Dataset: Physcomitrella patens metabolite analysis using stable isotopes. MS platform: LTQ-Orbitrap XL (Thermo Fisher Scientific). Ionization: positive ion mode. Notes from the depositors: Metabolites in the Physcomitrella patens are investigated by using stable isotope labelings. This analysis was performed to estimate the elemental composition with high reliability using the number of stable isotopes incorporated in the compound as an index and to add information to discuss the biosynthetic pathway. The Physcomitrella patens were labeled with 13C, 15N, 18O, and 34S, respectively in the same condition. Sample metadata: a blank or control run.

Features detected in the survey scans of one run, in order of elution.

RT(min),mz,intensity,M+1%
7.07,128.951,2.5e4,-
7.07,204.992,2.5e4,-
7.07,237.019,1.8e4,-
7.07,218.983,1.2e4,-
7.07,332.134,1.2e4,-
7.07,251.016,1.1e4,-
7.07,275.980,9.7e3,-
7.07,193.989,6.9e3,-
7.07,211.019,6.4e3,-
7.07,204.123,6.1e3,-
7.07,173.117,5.7e3,-
7.07,122.060,5.5e3,-
7.07,164.136,4.9e3,-
7.07,213.148,4.4e3,-
7.07,209.982,4.0e3,-
7.07,176.922,3.8e3,-
7.07,372.101,3.7e3,-
7.07,428.037,3.6e3,-
7.07,126.971,3.6e3,-
7.07,178.993,3.5e3,-
7.07,178.009,3.1e3,-
7.07,109.101,3.1e3,-
7.07,578.891,3.1e3,-
7.07,188.628,3.0e3,-
7.07,198.025,2.7e3,-
7.11,265.006,2.5e4,-
7.11,164.030,2.4e4,-
7.11,170.982,2.2e4,-
7.11,216.967,1.9e4,-
7.11,197.081,1.5e4,-
7.11,151.035,1.3e4,-
7.11,186.981,8.5e3,-
7.11,107.070,8.1e3,-
7.11,190.988,7.7e3,-
7.11,269.045,7.4e3,-
7.11,217.162,6.0e3,-
7.11,312.013,5.7e3,-
7.11,259.190,5.6e3,-
7.11,142.966,5.2e3,-
7.11,211.096,5.2e3,-
7.11,223.021,5.1e3,-
7.11,159.102,3.8e3,-
7.11,169.977,3.8e3,-
7.11,212.008,3.6e3,-
7.11,256.006,3.5e3,-
7.11,131.950,3.3e3,-
7.11,578.928,3.2e3,-
7.11,239.201,3.1e3,-
7.11,630.191,3.1e3,-
7.11,389.345,2.7e3,-
7.15,163.977,2.4e4,-
7.15,155.143,1.4e4,-
7.15,171.138,1.1e4,-
7.15,181.029,9.4e3,-
7.15,173.977,7.2e3,-
7.15,205.003,7.0e3,-
7.15,556.173,6.9e3,-
7.15,155.029,6.8e3,-
7.15,303.884,6.5e3,-
7.15,181.988,5.8e3,-
7.15,578.786,5.5e3,-
7.15,102.128,5.1e3,-
7.15,110.009,5.0e3,-
7.15,246.996,4.7e3,-
7.15,171.992,4.5e3,-
7.15,205.086,4.4e3,-
7.15,211.169,3.5e3,-
7.15,481.156,3.1e3,-
7.15,227.128,3.1e3,-
7.15,226.975,2.9e3,-
7.15,232.970,2.8e3,-
7.19,269.211,5.5e3,-
7.19,171.102,4.4e3,-
7.19,169.122,4.0e3,-
7.19,287.222,3.9e3,-
7.19,201.148,3.8e3,-
7.23,241.216,6.3e3,-
7.23,157.122,5.0e3,-
7.23,185.117,4.7e3,-
7.23,274.076,4.3e3,-
7.23,578.907,4.2e3,-
7.23,123.003,3.3e3,-
7.23,218.139,3.1e3,-
7.23,172.956,2.7e3,-
7.23,251.993,2.7e3,-
7.27,279.159,3.5e4,17
7.27,102.034,2.5e4,-
7.27,180.990,1.7e4,-
7.27,300.290,1.2e4,-
7.27,269.248,8.4e3,-
7.27,199.169,7.7e3,-
7.27,175.090,6.5e3,-
7.27,277.035,6.2e3,-
7.27,127.979,5.7e3,-
7.27,508.189,5.5e3,-
7.27,227.053,5.3e3,-
7.27,224.055,4.2e3,-
7.27,209.042,3.9e3,-
7.27,201.053,3.9e3,-
7.27,403.135,3.9e3,-
7.27,332.119,3.9e3,-
7.27,236.053,3.8e3,-
7.27,205.143,3.4e3,-
7.27,190.144,3.3e3,-
7.27,342.300,3.2e3,-
7.27,239.016,3.0e3,-
7.27,611.168,2.9e3,-
7.27,261.149,2.8e3,-
7.27,243.195,2.7e3,-
7.31,173.985,2.2e4,-
7.31,255.066,1.7e4,-
7.31,167.013,1.2e4,-
7.31,208.058,1.1e4,-
7.31,266.233,8.9e3,-
7.31,271.227,6.5e3,-
7.31,175.036,5.5e3,-
7.31,183.986,5.3e3,-
7.31,164.984,4.8e3,-
7.31,168.983,4.6e3,-
7.31,142.959,4.2e3,-
7.31,386.108,3.7e3,-
7.31,199.975,3.6e3,-
7.31,181.122,3.6e3,-
7.31,101.096,3.4e3,-
7.31,274.159,3.4e3,-
7.31,229.180,3.1e3,-
7.31,210.009,2.9e3,-
7.31,286.274,2.9e3,-
7.31,422.326,2.8e3,-
7.36,132.958,2.1e4,-
7.36,219.001,1.3e4,-
7.36,112.018,1.1e4,-
7.36,154.967,7.4e3,-
7.36,143.107,6.9e3,-
7.36,245.009,5.4e3,-
7.36,141.091,5.2e3,-
7.36,182.989,5.1e3,-
7.36,324.217,5.0e3,-
7.36,347.298,4.8e3,-
7.36,169.086,4.7e3,-
7.36,199.133,4.7e3,-
7.36,444.405,4.3e3,-
7.36,248.016,4.2e3,-
7.36,1083.685,4.2e3,-
7.36,279.126,3.9e3,-
7.36,419.316,3.7e3,-
7.36,144.024,3.7e3,-
7.36,253.216,3.6e3,-
7.36,256.235,3.6e3,-
7.36,128.107,3.4e3,-
7.36,187.096,3.3e3,-
7.36,115.008,2.8e3,-
7.40,259.061,3.6e4,5
7.40,113.964,3.5e4,-
7.40,270.004,2.5e4,-
7.40,192.043,2.1e4,-
7.40,223.040,1.5e4,-
7.40,210.054,1.2e4,-
7.40,167.031,8.1e3,-
7.40,227.201,6.3e3,-
7.40,219.031,6.0e3,-
7.40,302.030,5.8e3,-
7.40,310.016,5.5e3,-
7.40,229.155,4.7e3,-
7.40,285.279,4.4e3,-
7.40,183.138,3.7e3,-
7.40,181.047,3.2e3,-
7.40,152.477,3.2e3,-
7.40,134.039,3.1e3,-
7.40,311.030,3.1e3,-
7.40,141.953,2.9e3,-
7.40,128.043,2.8e3,-
7.44,176.032,1.7e4,-
7.44,122.964,1.1e4,-
7.44,242.050,9.5e3,-
7.44,190.047,8.4e3,-
7.44,149.023,5.9e3,-
7.44,110.522,5.6e3,-
7.44,260.060,4.3e3,-
7.44,578.938,4.3e3,-
7.44,197.154,3.7e3,-
7.44,579.025,3.5e3,-
7.44,391.273,3.0e3,-
7.48,154.990,1.3e4,-
7.48,480.157,1.1e4,-
7.48,328.321,7.5e3,-
7.48,272.258,5.3e3,-
7.48,202.180,4.0e3,-
7.48,109.022,3.8e3,-
7.48,218.042,3.3e3,-
7.48,255.195,3.2e3,-
7.48,283.224,2.8e3,-
7.52,125.986,1.1e4,-
7.52,364.324,7.6e3,21
7.52,393.291,5.5e3,-
7.52,169.027,4.4e3,-
7.52,579.041,3.2e3,-
7.56,388.342,1.3e4,-
7.61,196.097,5.4e3,-
7.65,282.963,7.2e3,-
